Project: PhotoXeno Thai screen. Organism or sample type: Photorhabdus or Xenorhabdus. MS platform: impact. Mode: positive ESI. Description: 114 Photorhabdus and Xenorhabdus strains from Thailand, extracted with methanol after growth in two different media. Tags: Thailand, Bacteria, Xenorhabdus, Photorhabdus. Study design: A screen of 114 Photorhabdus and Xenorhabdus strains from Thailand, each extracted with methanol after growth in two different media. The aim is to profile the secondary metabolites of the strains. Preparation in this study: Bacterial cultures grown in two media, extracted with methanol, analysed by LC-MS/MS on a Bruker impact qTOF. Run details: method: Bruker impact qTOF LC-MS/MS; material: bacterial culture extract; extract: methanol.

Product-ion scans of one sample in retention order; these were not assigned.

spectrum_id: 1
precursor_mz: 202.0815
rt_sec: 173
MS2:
103.052 43
104.048 30
115.053 180
116.063 35
117.056 999
118.064 707
119.070 46
125.070 31
127.054 59
128.061 381
129.069 632
130.065 453
131.070 56
131.088 30
132.044 68
132.080 150
141.056 42
142.065 135
143.072 352
144.078 33
146.059 334
154.065 155
155.065 69
156.080 814
157.086 180
158.096 134
166.062 30
184.076 122
$$$$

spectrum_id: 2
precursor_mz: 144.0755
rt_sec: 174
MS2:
95.045 78
98.012 80
102.033 70
102.045 50
103.053 259
104.058 115
105.044 125
106.063 324
107.068 58
109.954 63
114.047 105
115.053 999
115.974 70
116.049 125
117.056 582
118.064 417
119.047 58
119.061 63
126.047 50
127.054 158
128.049 941
129.052 88
129.067 65
130.040 78
130.063 326
131.072 178
133.051 63
135.092 63
$$$$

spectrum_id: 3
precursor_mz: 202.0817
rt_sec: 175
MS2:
107.059 23
114.047 32
115.053 167
116.050 53
117.056 999
117.932 25
118.064 833
119.067 82
127.053 65
128.061 493
129.069 566
130.065 414
131.067 49
132.042 40
132.079 201
142.066 98
143.072 403
144.041 28
144.075 53
146.058 199
154.065 115
155.062 82
156.080 605
157.087 192
158.096 123
165.074 26
184.076 85
202.079 45
$$$$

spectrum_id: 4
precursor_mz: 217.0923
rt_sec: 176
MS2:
103.053 39
115.053 62
117.056 399
118.064 308
119.069 24
127.054 21
128.061 101
129.069 235
130.065 230
131.071 52
132.044 39
132.080 128
142.065 27
143.072 265
144.080 999
145.083 82
146.059 187
146.096 80
147.063 21
154.064 40
155.063 39
156.080 435
157.087 56
158.096 104
174.093 22
184.076 95
191.085 25
202.086 101
$$$$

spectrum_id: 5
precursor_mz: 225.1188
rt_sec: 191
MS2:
97.074 26
98.059 25
103.050 12
104.052 48
108.044 25
116.069 29
120.080 13
121.989 10
125.070 999
126.074 27
131.016 14
134.956 18
145.927 14
153.064 19
153.102 227
153.996 14
158.027 40
166.031 11
170.029 10
181.097 552
182.099 21
187.211 18
212.037 46
$$$$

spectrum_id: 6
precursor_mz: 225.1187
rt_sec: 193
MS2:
96.044 14
97.075 11
98.058 44
104.053 42
108.043 33
116.070 29
125.070 999
126.074 13
130.064 12
137.116 11
142.040 10
153.064 48
153.101 261
153.137 11
154.105 11
158.027 23
181.097 609
182.103 17
186.058 10
192.090 11
212.037 64
$$$$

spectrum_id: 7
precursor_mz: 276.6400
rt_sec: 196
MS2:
95.059 67
98.059 38
102.053 28
105.032 35
106.064 44
110.070 999
111.072 51
116.069 40
120.054 31
120.080 86
128.070 59
139.085 51
167.081 62
169.134 39
185.093 33
191.029 32
191.085 270
192.093 370
197.129 28
202.078 106
203.086 129
204.093 30
205.101 64
206.152 45
213.087 29
220.088 412
227.115 74
235.113 30
$$$$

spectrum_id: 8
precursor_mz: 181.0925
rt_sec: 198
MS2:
95.060 38
96.044 47
96.082 42
97.074 61
97.968 211
98.058 79
101.002 129
110.072 46
112.112 111
113.034 144
114.090 68
115.054 38
118.040 41
120.120 38
120.939 55
121.075 82
122.082 37
125.070 999
126.073 101
126.967 38
128.059 46
130.062 36
135.090 203
138.081 43
139.085 38
140.106 45
153.101 157
163.088 38
$$$$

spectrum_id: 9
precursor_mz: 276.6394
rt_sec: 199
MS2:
95.059 36
101.070 36
105.033 99
105.068 33
106.064 33
110.070 999
111.073 45
116.070 60
120.055 52
120.079 192
139.087 38
156.076 33
167.082 38
169.133 52
190.077 44
191.086 363
192.093 551
197.128 34
202.078 131
203.085 192
204.095 69
205.102 93
206.152 67
213.088 37
219.077 38
220.089 573
227.112 52
235.114 52
$$$$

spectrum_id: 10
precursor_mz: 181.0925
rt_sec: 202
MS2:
96.080 23
97.075 24
97.968 90
98.058 65
99.091 18
101.001 49
111.053 18
112.111 96
113.034 23
114.091 58
115.053 39
121.077 30
122.082 33
125.070 999
126.074 49
128.056 31
130.063 29
134.955 18
135.091 76
136.100 24
137.071 16
140.105 25
153.102 115
154.103 17
157.132 17
164.072 16
169.078 16
179.082 21
$$$$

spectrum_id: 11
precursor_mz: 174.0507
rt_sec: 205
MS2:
101.001 35
101.037 60
102.046 37
103.053 31
104.048 374
105.031 23
105.046 41
106.064 31
110.024 22
115.054 30
117.056 280
118.064 541
119.048 16
119.068 73
127.054 20
128.049 971
129.045 170
129.995 20
130.042 34
130.065 87
131.059 95
132.044 999
133.047 56
145.076 74
146.059 211
147.062 35
155.059 17
156.060 24
$$$$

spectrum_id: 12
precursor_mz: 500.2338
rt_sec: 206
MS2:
116.070 867
117.074 34
129.102 34
143.044 54
181.098 39
185.056 311
186.058 33
213.124 37
215.138 143
240.098 262
241.102 40
242.076 36
244.129 35
258.109 188
268.093 999
269.096 136
286.104 658
287.108 54
293.113 50
313.151 46
339.167 220
340.172 29
357.180 118
367.162 483
368.164 71
385.172 157
386.175 44
500.228 64
$$$$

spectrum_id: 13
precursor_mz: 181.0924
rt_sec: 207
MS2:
95.059 22
95.084 30
97.075 44
97.967 49
98.059 55
101.001 39
107.059 20
108.044 19
109.076 44
111.054 32
112.111 130
113.033 52
114.090 65
115.054 17
117.056 17
121.075 57
122.083 62
125.070 999
126.074 69
126.967 20
128.057 29
135.090 211
136.098 20
140.103 24
144.044 21
153.102 103
157.134 24
163.085 21
$$$$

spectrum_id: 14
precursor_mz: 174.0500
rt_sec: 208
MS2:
95.046 25
98.095 12
101.038 76
102.035 23
102.040 10
103.054 33
104.048 316
105.045 66
111.984 13
117.057 284
118.064 618
119.068 52
128.049 999
129.046 89
130.041 36
130.064 73
131.060 67
132.043 868
133.046 72
145.074 47
146.059 218
147.064 18
148.111 13
156.043 15
170.079 11
$$$$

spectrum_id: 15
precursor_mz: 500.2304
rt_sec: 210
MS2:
102.053 47
104.052 79
110.071 55
116.070 837
117.073 49
143.045 53
153.066 43
173.129 43
185.056 313
195.077 60
212.066 48
213.125 62
215.140 178
237.097 46
240.098 230
258.109 245
268.093 999
269.096 113
286.103 718
287.108 75
293.112 109
339.166 243
357.175 81
367.162 493
368.162 89
385.172 177
386.173 45
500.229 236
$$$$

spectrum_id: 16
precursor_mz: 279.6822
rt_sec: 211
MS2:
105.032 59
106.065 40
110.070 80
116.068 53
120.080 574
128.053 66
129.102 49
130.064 50
130.085 39
134.071 47
136.076 39
142.042 48
175.119 40
186.091 46
190.078 99
191.085 605
192.093 809
193.097 131
202.078 144
203.085 204
204.092 149
205.102 157
206.152 45
219.079 76
220.088 999
221.092 182
231.080 46
235.112 81
$$$$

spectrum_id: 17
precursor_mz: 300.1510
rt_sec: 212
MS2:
96.078 22
98.095 35
110.071 47
111.042 30
113.034 355
113.106 535
114.037 24
114.109 54
116.069 46
118.064 26
122.069 32
123.078 127
128.050 31
130.065 67
130.085 23
141.102 999
142.105 81
145.075 61
146.060 21
155.118 49
169.097 499
170.101 59
173.070 62
174.054 46
195.093 31
211.108 458
212.111 60
220.090 25
$$$$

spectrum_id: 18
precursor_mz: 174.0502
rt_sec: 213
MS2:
95.048 12
101.037 82
102.045 20
103.053 31
104.048 489
105.045 54
115.051 13
116.049 22
117.056 262
118.064 475
119.047 11
119.069 32
128.049 999
129.046 140
129.110 10
130.042 39
130.065 27
131.043 11
131.062 30
132.044 999
133.047 88
145.076 16
146.059 246
147.064 40
$$$$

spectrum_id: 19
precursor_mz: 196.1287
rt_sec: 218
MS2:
95.060 43
98.058 77
100.074 53
105.042 42
105.069 73
106.064 66
107.071 58
107.085 86
108.044 43
108.080 999
109.083 81
111.042 92
111.066 52
120.080 59
122.059 107
124.112 47
134.060 42
134.098 43
135.092 61
136.076 108
136.100 50
140.070 187
149.107 54
150.127 107
152.070 54
153.078 327
154.086 399
178.123 59
$$$$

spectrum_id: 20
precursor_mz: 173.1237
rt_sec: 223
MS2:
96.079 21
101.037 56
102.034 25
102.045 54
103.053 36
104.048 362
105.044 43
107.060 21
110.068 30
115.052 43
116.048 53
117.057 346
118.064 627
119.069 55
128.049 999
129.048 108
130.041 86
130.065 114
131.060 87
132.044 963
133.047 59
133.084 18
144.050 20
145.077 47
146.060 170
147.067 26
155.060 36
161.109 30
$$$$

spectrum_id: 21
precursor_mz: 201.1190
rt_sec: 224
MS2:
95.058 310
96.080 282
98.058 999
100.074 255
102.051 255
103.053 695
109.084 521
110.069 765
115.055 434
117.068 255
123.055 293
124.111 679
126.091 391
127.053 271
128.049 847
130.064 456
134.095 282
142.038 261
142.077 228
143.073 255
144.046 282
144.080 315
146.060 597
154.074 695
155.060 532
158.099 429
159.042 679
197.128 619
$$$$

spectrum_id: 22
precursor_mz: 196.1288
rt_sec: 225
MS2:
95.057 59
96.043 81
98.059 194
100.075 77
105.069 121
106.063 73
107.048 60
107.071 70
107.084 78
108.044 87
108.079 999
109.084 89
111.043 110
111.066 70
121.075 59
122.060 79
124.112 105
134.094 60
135.044 63
136.074 221
140.070 300
147.091 54
150.127 137
152.069 73
153.077 473
154.085 560
169.133 87
178.123 142
$$$$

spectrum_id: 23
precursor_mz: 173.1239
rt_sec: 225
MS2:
95.060 22
101.036 46
101.050 23
102.044 35
103.054 72
104.049 391
105.044 44
109.074 30
115.054 24
116.051 20
117.057 290
118.064 589
119.066 23
128.049 999
129.052 123
130.040 45
130.065 163
131.061 55
132.044 815
132.083 24
132.102 27
133.047 74
144.080 24
145.075 29
146.060 227
155.060 30
156.043 20
168.077 19
$$$$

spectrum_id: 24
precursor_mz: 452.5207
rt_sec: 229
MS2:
116.070 502
128.106 111
129.102 137
144.102 88
167.081 81
174.113 194
187.107 419
201.122 72
205.096 63
209.091 74
212.140 70
213.123 326
229.119 129
307.172 126
335.170 192
366.202 148
378.201 76
390.824 137
396.213 97
422.840 94
423.174 87
432.233 103
437.191 104
446.848 62
449.203 110
449.231 83
450.234 494
452.523 999
$$$$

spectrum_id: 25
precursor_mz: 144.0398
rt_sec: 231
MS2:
95.052 68
99.011 43
101.035 62
102.031 90
103.054 189
105.049 90
106.051 50
107.047 59
112.023 62
113.042 121
115.054 267
116.050 999
117.054 279
118.031 43
118.064 338
120.045 93
120.056 180
121.013 93
121.074 56
126.094 53
127.954 50
128.050 251
129.048 189
130.025 90
130.051 50
131.044 59
134.919 59
142.063 124
$$$$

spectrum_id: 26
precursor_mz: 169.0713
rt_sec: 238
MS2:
96.070 98
102.045 99
103.053 347
104.048 595
105.031 85
106.064 79
115.053 864
116.052 95
117.057 289
118.064 999
120.079 616
121.075 158
128.049 832
128.107 185
129.046 116
130.064 183
131.061 208
132.043 817
132.101 133
137.107 178
140.049 92
141.058 166
142.063 84
145.077 98
146.059 257
149.107 209
156.045 99
167.118 133
$$$$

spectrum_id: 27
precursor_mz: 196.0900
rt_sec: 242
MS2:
98.059 70
100.075 38
103.053 27
109.074 18
115.053 40
116.049 18
117.056 48
118.063 76
124.112 55
127.054 38
128.061 370
129.069 554
130.069 42
132.042 20
135.090 18
137.070 24
140.049 36
141.056 48
141.137 22
146.059 49
147.063 28
154.065 454
155.071 176
156.079 195
168.082 18
181.076 474
182.083 999
183.088 159
$$$$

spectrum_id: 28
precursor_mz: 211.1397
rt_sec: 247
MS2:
96.043 26
97.064 24
97.075 20
98.059 810
99.062 46
109.088 25
110.059 46
112.025 58
113.070 36
114.090 300
115.093 20
125.070 33
126.041 24
126.078 46
126.128 21
127.086 80
137.070 72
138.127 478
139.130 45
153.065 163
154.073 999
155.078 117
155.154 179
156.157 23
166.122 33
183.149 346
184.152 33
194.118 35
$$$$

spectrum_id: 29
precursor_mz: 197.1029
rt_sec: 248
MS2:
98.058 46
103.054 34
107.059 40
108.078 26
115.053 52
117.056 35
120.080 31
121.076 69
122.083 53
123.090 75
127.053 70
128.061 349
129.069 532
130.068 45
135.090 24
136.099 28
140.047 33
141.058 35
149.107 201
150.110 31
154.065 376
155.071 234
156.080 195
157.082 26
181.076 375
182.084 999
183.087 160
195.091 23
$$$$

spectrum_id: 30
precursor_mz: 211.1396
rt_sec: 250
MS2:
96.043 28
97.065 19
98.059 794
99.062 39
99.091 21
108.079 18
109.088 23
110.059 41
112.026 57
113.070 36
114.090 310
115.094 25
125.070 30
126.041 27
126.078 59
127.086 59
137.070 68
138.127 473
139.131 43
153.065 181
154.073 999
155.078 90
155.154 214
156.157 28
166.123 26
183.149 367
184.153 42
194.118 39
$$$$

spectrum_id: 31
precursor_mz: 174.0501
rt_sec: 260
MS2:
101.038 48
102.045 20
103.054 131
104.048 332
105.044 56
106.047 20
106.989 12
115.053 19
117.056 239
118.064 574
119.068 45
128.049 918
129.046 107
129.070 11
130.043 28
130.064 570
131.068 48
132.044 999
133.048 94
146.059 240
147.064 22
156.043 18
158.060 12
$$$$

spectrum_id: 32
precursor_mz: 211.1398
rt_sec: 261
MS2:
95.071 32
96.080 44
98.059 927
99.062 49
110.059 89
112.026 34
114.090 999
115.094 66
122.084 17
125.071 31
126.042 24
126.078 18
126.127 15
127.086 127
137.070 39
138.127 591
139.130 50
153.065 111
154.073 452
155.077 43
155.154 103
166.122 102
167.061 30
167.154 21
183.149 312
184.153 28
194.117 83
209.128 18
$$$$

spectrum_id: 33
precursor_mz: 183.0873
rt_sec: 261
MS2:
95.072 11
97.967 12
110.059 19
114.044 16
115.053 999
116.056 123
117.059 11
118.065 20
123.092 11
127.053 11
128.061 37
129.069 35
130.064 21
135.090 14
136.098 11
138.127 32
140.048 51
141.057 70
142.064 151
143.070 20
154.066 34
155.072 13
156.081 30
166.064 30
167.061 50
168.069 188
172.099 16
181.075 44
$$$$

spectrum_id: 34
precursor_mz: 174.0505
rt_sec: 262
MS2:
95.047 12
95.058 11
98.070 11
101.038 64
102.033 23
102.047 26
103.053 215
104.048 371
105.046 69
117.056 278
118.064 650
119.048 12
119.066 39
123.089 14
128.049 990
129.047 96
130.040 22
130.064 999
131.067 156
132.044 989
133.047 88
134.050 13
145.075 22
146.059 255
147.061 15
158.060 14
$$$$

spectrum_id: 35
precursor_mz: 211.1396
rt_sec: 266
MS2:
95.072 25
96.079 31
98.059 999
99.062 58
103.053 25
110.059 73
112.025 17
114.090 621
115.094 47
120.080 68
122.082 16
125.070 40
126.077 15
127.086 88
137.070 28
138.127 453
139.130 48
153.065 62
154.073 300
155.076 24
155.153 99
166.123 37
167.154 26
183.149 257
184.153 32
194.118 67
195.091 31
209.128 22
$$$$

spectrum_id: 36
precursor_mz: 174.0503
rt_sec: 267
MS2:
95.048 18
101.037 74
102.044 25
103.053 240
104.049 454
105.044 68
112.073 14
117.056 261
118.064 645
119.049 17
119.068 62
128.049 937
129.047 146
130.039 36
130.064 875
131.065 83
132.044 999
133.047 88
145.075 36
146.059 233
147.063 28
156.044 16
158.058 21
$$$$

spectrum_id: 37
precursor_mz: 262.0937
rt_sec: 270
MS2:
104.048 90
110.070 181
117.058 85
118.064 94
120.080 209
130.064 394
132.043 92
136.072 137
138.091 86
144.046 102
145.076 112
155.060 89
158.084 123
163.088 89
168.065 92
171.092 144
178.124 89
191.082 168
192.094 147
213.138 181
216.070 94
217.076 608
218.082 160
219.088 320
220.089 87
244.087 113
249.090 246
262.097 999
$$$$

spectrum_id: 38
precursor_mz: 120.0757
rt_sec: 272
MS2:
95.044 48
103.053 999
103.079 60
104.056 123
105.043 203
115.044 43
118.025 19
118.065 130
$$$$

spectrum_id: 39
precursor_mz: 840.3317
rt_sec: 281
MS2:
102.053 23
116.069 86
129.102 22
174.055 41
211.144 45
213.087 49
213.124 999
214.127 117
215.101 23
215.135 27
217.084 22
217.134 28
230.114 449
231.099 67
231.114 54
245.129 91
303.134 53
326.208 115
327.208 41
360.193 67
391.235 33
415.149 26
419.227 31
534.293 171
535.294 70
556.272 45
609.286 22
840.340 24
$$$$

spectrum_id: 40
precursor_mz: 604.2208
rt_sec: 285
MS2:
116.069 23
169.133 24
184.076 68
197.128 62
213.123 999
214.127 87
229.097 263
230.101 32
245.128 23
255.113 28
259.093 70
277.103 118
278.106 15
296.197 275
297.200 37
312.192 58
328.129 46
360.192 68
361.195 15
367.270 69
395.265 597
396.268 99
457.172 127
458.174 32
489.233 32
492.319 38
531.207 20
604.225 281
$$$$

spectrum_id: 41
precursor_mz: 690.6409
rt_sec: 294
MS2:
116.070 105
169.097 83
187.108 592
188.109 50
213.123 180
215.102 704
215.138 40
216.105 46
227.114 40
230.114 82
268.168 53
270.111 47
286.141 155
288.119 84
341.182 41
369.178 118
387.188 87
482.264 61
500.271 51
534.290 48
627.277 127
628.280 61
684.307 84
684.639 123
684.977 115
685.310 44
688.307 39
690.645 999
$$$$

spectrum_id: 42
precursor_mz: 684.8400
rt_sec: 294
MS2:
110.069 50
116.070 222
147.077 128
174.054 65
187.108 318
187.144 50
213.124 609
215.101 309
215.139 81
227.111 108
230.113 280
231.097 53
244.130 999
245.132 127
286.140 67
288.117 56
326.208 61
355.167 53
359.155 105
369.178 61
387.189 73
400.161 128
513.246 50
557.256 249
558.260 56
612.313 67
627.277 133
684.841 167
$$$$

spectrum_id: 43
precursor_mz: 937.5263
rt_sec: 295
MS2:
116.069 86
169.134 102
197.129 285
213.123 998
214.126 135
230.113 288
296.197 331
297.200 66
298.176 106
312.193 90
331.162 189
367.270 78
395.264 196
397.245 149
430.229 95
496.311 144
527.282 123
534.292 108
608.339 135
626.350 271
627.347 81
697.425 65
707.408 270
708.404 68
725.417 999
726.419 351
727.422 77
937.526 257
$$$$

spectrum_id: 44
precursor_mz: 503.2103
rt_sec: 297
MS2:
102.053 26
116.070 83
120.080 16
130.064 93
136.076 18
146.059 25
148.060 22
156.079 26
159.092 30
173.056 15
183.092 105
184.076 487
185.079 58
188.071 77
197.165 19
199.107 27
213.123 101
225.161 20
229.097 999
230.100 128
231.111 29
247.128 16
257.092 31
283.144 47
328.165 23
356.160 30
390.181 68
503.216 53
$$$$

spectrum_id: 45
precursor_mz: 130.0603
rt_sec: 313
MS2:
95.048 127
96.051 10
100.019 12
102.045 143
103.053 697
104.055 64
104.137 9
105.043 117
105.081 8
106.004 8
106.046 23
106.064 17
107.939 13
107.952 9
127.048 13
128.048 70
130.064 999
$$$$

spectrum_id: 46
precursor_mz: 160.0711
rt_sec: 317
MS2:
95.044 99
103.053 180
104.052 85
110.977 61
113.966 92
115.054 251
116.050 231
116.977 133
117.056 999
117.982 180
118.063 221
118.078 85
127.046 65
128.049 513
129.046 102
129.071 68
130.063 843
131.067 136
133.052 61
134.035 61
136.075 92
142.065 95
144.044 68
144.080 122
146.058 136
148.029 71
149.068 68
154.064 82
$$$$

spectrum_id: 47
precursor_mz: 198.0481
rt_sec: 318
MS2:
98.059 766
100.074 235
102.091 84
105.070 88
106.066 84
112.077 111
114.971 76
117.055 256
122.058 80
124.111 283
127.054 86
128.048 149
129.070 102
130.064 321
131.066 94
132.081 229
136.074 182
137.067 94
140.039 78
142.063 80
143.078 90
150.105 98
152.109 76
154.073 999
154.122 104
155.126 78
158.084 139
169.134 219
$$$$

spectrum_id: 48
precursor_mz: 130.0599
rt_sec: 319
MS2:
95.047 166
97.967 50
102.048 33
103.053 616
104.057 97
105.043 166
115.056 37
128.047 143
130.064 999
$$$$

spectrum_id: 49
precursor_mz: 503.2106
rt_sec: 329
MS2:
116.070 27
130.064 99
131.068 10
146.059 21
148.060 20
156.080 25
159.092 29
183.092 129
184.076 479
185.079 61
188.071 61
199.108 26
211.086 10
213.123 15
229.097 999
230.101 135
231.109 15
247.130 12
255.149 17
257.092 37
265.133 11
283.144 41
293.129 15
328.165 28
356.161 19
503.213 46
$$$$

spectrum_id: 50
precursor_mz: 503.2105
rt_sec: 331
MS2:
116.069 36
130.064 88
146.060 23
148.060 21
156.080 22
159.092 19
183.092 110
184.076 458
185.079 58
185.107 13
188.070 72
199.108 22
211.087 12
213.123 18
229.097 999
230.100 132
231.107 16
247.129 12
255.150 17
257.092 34
265.133 11
283.144 47
293.128 10
311.140 17
328.165 33
356.159 23
503.213 56
$$$$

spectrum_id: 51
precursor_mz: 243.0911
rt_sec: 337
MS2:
98.059 26
103.053 17
105.068 23
120.080 41
124.037 11
134.097 19
138.091 33
154.068 37
155.071 24
167.061 28
168.081 33
169.077 44
172.023 18
180.068 16
181.075 17
182.083 33
183.091 36
184.099 57
186.039 75
187.043 20
195.092 92
196.099 96
213.047 98
214.050 21
227.064 51
228.072 999
229.075 129
230.068 67
$$$$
